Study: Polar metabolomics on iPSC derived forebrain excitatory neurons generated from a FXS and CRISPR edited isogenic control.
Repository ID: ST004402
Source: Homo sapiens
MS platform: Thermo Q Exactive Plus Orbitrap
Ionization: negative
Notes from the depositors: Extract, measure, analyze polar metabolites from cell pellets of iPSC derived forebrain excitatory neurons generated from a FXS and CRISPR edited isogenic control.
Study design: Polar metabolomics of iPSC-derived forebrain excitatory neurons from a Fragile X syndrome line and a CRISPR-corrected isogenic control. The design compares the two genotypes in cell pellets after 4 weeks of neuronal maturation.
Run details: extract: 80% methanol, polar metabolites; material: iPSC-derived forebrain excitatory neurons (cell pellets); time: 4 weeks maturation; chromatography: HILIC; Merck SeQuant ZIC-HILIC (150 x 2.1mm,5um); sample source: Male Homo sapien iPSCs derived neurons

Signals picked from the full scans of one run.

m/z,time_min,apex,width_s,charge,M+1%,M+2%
115.014,13.76,8.1e4,48,-,-,-
123.038,13.76,7.0e4,48,-,-,-
136.014,13.76,6.7e4,26,-,-,-
122.071,13.76,6.1e4,29,-,-,-
109.003,13.76,5.4e4,26,-,-,-
149.082,13.76,5.1e4,30,-,-,-
72.992,13.76,5.1e4,25,-,-,-
145.097,13.76,4.9e4,6,-,-,-
171.030,13.76,4.5e4,23,-,-,-
195.067,13.76,4.5e4,33,-,-,-
139.061,13.76,4.3e4,17,-,-,-
72.008,13.76,3.9e4,41,-,-,-
137.071,13.76,3.6e4,9,-,-,-
123.066,13.76,3.5e4,25,-,-,-
121.003,13.76,3.4e4,9,-,-,-
270.111,13.76,3.4e4,22,-,-,-
244.120,13.76,3.3e4,6,-,-,-
89.013,13.84,1.6e5,123,-,-,-
115.029,13.84,9.7e4,65,-,-,-
230.068,13.84,9.1e4,9,-,-,-
212.057,13.84,9.0e4,58,-,-,-
167.045,13.84,6.3e4,13,-,-,-
234.100,13.84,5.3e4,25,-,-,-
229.073,13.84,5.3e4,9,-,-,-
268.096,13.84,5.1e4,15,-,-,-
231.089,13.84,5.0e4,48,-,-,-
221.068,13.84,4.9e4,10,-,-,-
207.052,13.84,4.6e4,9,-,-,-
188.065,13.84,4.5e4,10,-,-,-
134.054,13.84,4.3e4,55,-,-,-
211.098,13.84,3.5e4,6,-,-,-
208.062,13.84,3.3e4,9,-,-,-
117.020,13.86,2.2e5,10,-,-,-
180.041,13.86,4.4e4,44,-,-,-
92.013,13.86,3.8e4,20,-,-,-
153.066,13.88,4.4e4,28,-,-,-
271.095,13.91,6.3e4,8,-,-,-
181.051,13.91,5.6e4,77,-,-,-
145.040,13.91,5.5e4,12,-,-,-
240.100,13.91,4.8e4,6,-,-,-
